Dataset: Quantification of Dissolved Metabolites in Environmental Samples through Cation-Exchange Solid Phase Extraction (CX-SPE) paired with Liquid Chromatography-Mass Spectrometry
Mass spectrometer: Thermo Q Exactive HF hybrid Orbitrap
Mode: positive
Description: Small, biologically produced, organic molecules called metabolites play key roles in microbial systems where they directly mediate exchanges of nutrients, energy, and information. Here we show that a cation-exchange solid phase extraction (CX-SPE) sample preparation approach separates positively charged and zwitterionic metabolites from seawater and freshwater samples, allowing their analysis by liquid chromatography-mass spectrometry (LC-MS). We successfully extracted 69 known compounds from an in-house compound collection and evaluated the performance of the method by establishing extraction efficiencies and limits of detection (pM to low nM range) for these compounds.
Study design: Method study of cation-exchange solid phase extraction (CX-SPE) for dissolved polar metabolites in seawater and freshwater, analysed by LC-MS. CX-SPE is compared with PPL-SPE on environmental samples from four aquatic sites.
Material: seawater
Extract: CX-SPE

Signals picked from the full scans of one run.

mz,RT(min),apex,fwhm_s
94.053,1.37,1.9e4,22
554.176,1.38,6.8e4,7
628.195,1.38,4.9e4,7
663.454,1.38,4.3e4,8
629.195,1.38,4.2e4,5
702.214,1.38,3.9e4,5
463.130,1.38,3.1e4,5
371.102,1.38,3.0e4,4
480.157,1.38,2.7e4,6
474.144,1.38,2.5e4,55
356.132,1.40,7.4e4,9
440.153,1.40,5.9e4,9
680.480,1.40,4.5e4,9
223.063,1.40,4.2e4,7
610.184,1.40,4.1e4,9
684.203,1.40,3.6e4,7
532.439,1.40,2.5e4,14
316.175,1.40,2.3e4,42
512.503,1.40,2.2e4,14
709.514,1.40,2.0e4,8
154.086,1.40,1.9e4,9
156.138,1.40,1.9e4,11
331.186,1.40,1.6e4,8
389.112,1.41,2.5e4,7
297.082,1.41,2.5e4,6
446.109,1.41,2.1e4,7
89.060,1.41,1.7e4,11
536.165,1.43,4.6e4,9
166.086,1.43,2.6e4,41
318.300,1.43,2.0e4,37
61.061,1.43,1.6e4,8
164.082,1.43,1.5e4,13
326.085,1.45,2.3e4,6
164.107,1.45,2.1e4,32
308.128,1.45,2.0e4,4
227.354,1.45,2.0e4,7
399.347,1.45,1.9e4,8
261.160,1.45,1.7e4,12
377.192,1.46,2.4e4,6
311.164,1.46,2.3e4,6
341.186,1.48,7.4e4,8
319.139,1.48,6.4e4,11
341.218,1.48,5.6e4,7
364.196,1.48,4.9e4,9
283.165,1.48,3.4e4,8
308.197,1.48,1.8e4,14
273.097,1.48,1.7e4,4
227.102,1.49,7.3e4,8
328.223,1.49,3.2e4,6
305.115,1.49,3.1e4,7
315.159,1.49,2.3e4,8
294.133,1.49,1.9e4,8
210.185,1.49,1.8e4,7
121.076,1.49,1.6e4,9
314.085,1.51,3.2e4,5
212.901,1.51,2.2e4,7
422.142,1.52,5.5e4,9
300.217,1.52,3.7e4,7
255.159,1.54,5.9e4,7
300.159,1.54,4.4e4,7
281.117,1.54,3.1e4,10
170.118,1.54,1.8e4,5
433.242,1.56,4.9e4,16
272.186,1.56,4.9e4,6
277.084,1.56,4.5e4,6
247.165,1.56,4.3e4,12
277.155,1.56,3.1e4,13
261.149,1.56,2.8e4,7
251.107,1.56,2.5e4,10
253.180,1.56,2.5e4,7
244.264,1.56,2.4e4,15
322.051,1.57,6.8e4,7
259.148,1.57,5.7e4,16
284.186,1.57,4.6e4,17
304.175,1.57,3.2e4,20
258.206,1.57,3.0e4,7
233.174,1.57,2.8e4,11
249.206,1.57,2.6e4,5
292.223,1.57,2.6e4,7
608.102,1.57,2.2e4,4
223.169,1.57,2.1e4,12
208.154,1.59,8.3e4,9
297.163,1.59,7.6e4,16
186.185,1.59,7.3e4,19
318.170,1.59,4.4e4,130
171.138,1.59,4.3e4,10
286.180,1.59,3.7e4,13
247.133,1.59,3.4e4,7
233.117,1.59,3.2e4,12
265.104,1.59,3.2e4,10
259.133,1.59,2.9e4,8
237.185,1.59,2.8e4,9
445.666,1.59,2.8e4,12
234.170,1.59,2.8e4,6
271.133,1.59,2.7e4,7
296.186,1.59,2.4e4,9
205.144,1.59,2.4e4,7
237.148,1.59,2.3e4,7
218.139,1.59,2.1e4,5
195.138,1.60,5.1e4,14
87.045,1.60,3.8e4,14
313.143,1.60,3.6e4,20
210.197,1.60,3.0e4,7
197.154,1.60,2.9e4,14
239.164,1.60,2.8e4,8
213.148,1.60,2.6e4,6
326.254,1.60,2.5e4,6
345.181,1.60,2.5e4,88
302.196,1.60,2.3e4,6
506.039,1.60,2.1e4,8
185.154,1.60,2.0e4,6
172.170,1.62,7.2e4,14
217.122,1.62,3.6e4,8
216.159,1.62,2.6e4,12
144.081,1.62,2.5e4,10
153.127,1.62,2.5e4,5
111.081,1.63,6.1e4,20
246.170,1.63,5.9e4,18
157.122,1.63,5.2e4,11
258.170,1.63,3.2e4,11
266.196,1.63,2.4e4,5
105.034,1.65,8.1e4,15
233.154,1.65,7.5e4,14
309.227,1.65,6.0e4,14
235.154,1.65,5.8e4,9
243.149,1.65,5.5e4,129
202.144,1.65,5.4e4,11
252.180,1.65,4.0e4,8
256.137,1.65,4.0e4,10
219.138,1.65,3.9e4,13
221.139,1.65,3.6e4,6
249.170,1.65,3.5e4,6
207.138,1.65,3.3e4,12
280.212,1.65,3.0e4,8
217.089,1.65,2.7e4,11
181.086,1.65,2.7e4,6
223.133,1.65,2.6e4,10
193.159,1.65,2.5e4,12
158.081,1.65,2.1e4,10
241.131,1.66,6.4e4,11
656.253,1.66,6.3e4,30
95.050,1.66,5.8e4,20
119.086,1.66,4.8e4,29
219.123,1.66,4.7e4,7
225.148,1.66,4.7e4,16
205.122,1.66,4.0e4,10
135.102,1.66,3.6e4,12
550.709,1.66,2.8e4,18
260.150,1.66,2.3e4,11
173.081,1.68,7.9e4,8
105.070,1.68,4.8e4,26
171.102,1.68,4.5e4,6
254.175,1.68,3.5e4,18
206.154,1.68,3.1e4,8
164.079,1.68,3.1e4,7
99.045,1.68,2.2e4,7
446.168,1.69,8.2e4,98
234.134,1.69,8.1e4,9
181.122,1.69,8.0e4,15
169.086,1.69,7.7e4,8
227.128,1.69,7.0e4,6
252.217,1.69,6.0e4,7
236.149,1.69,5.5e4,8
296.243,1.69,5.4e4,7
192.102,1.69,5.4e4,16
225.094,1.69,4.9e4,11
183.138,1.69,4.9e4,12
211.133,1.69,4.7e4,13
238.123,1.69,4.6e4,14
147.102,1.69,4.4e4,6
188.128,1.69,4.2e4,5
209.117,1.69,3.9e4,7
235.181,1.69,3.9e4,11
210.185,1.69,3.9e4,21
264.181,1.69,3.4e4,5
227.107,1.69,3.3e4,6
91.042,1.69,3.3e4,22
155.070,1.69,3.2e4,5
244.154,1.69,3.0e4,15
135.117,1.69,2.8e4,10
245.096,1.69,2.5e4,9
77.039,1.69,2.5e4,8
115.076,1.71,8.1e4,11
97.065,1.71,7.5e4,32
148.097,1.71,6.0e4,7
121.101,1.71,5.5e4,23
227.164,1.71,5.2e4,13
203.107,1.71,4.3e4,11
200.164,1.71,4.1e4,39
193.122,1.71,3.9e4,13
224.201,1.71,3.5e4,11
286.201,1.71,3.4e4,20
232.170,1.71,3.2e4,19
111.044,1.71,3.0e4,13
274.201,1.71,2.8e4,9
170.027,1.71,2.7e4,8
154.098,1.71,2.3e4,10
191.107,1.72,5.0e4,9
141.091,1.72,3.9e4,30
170.154,1.72,3.6e4,9
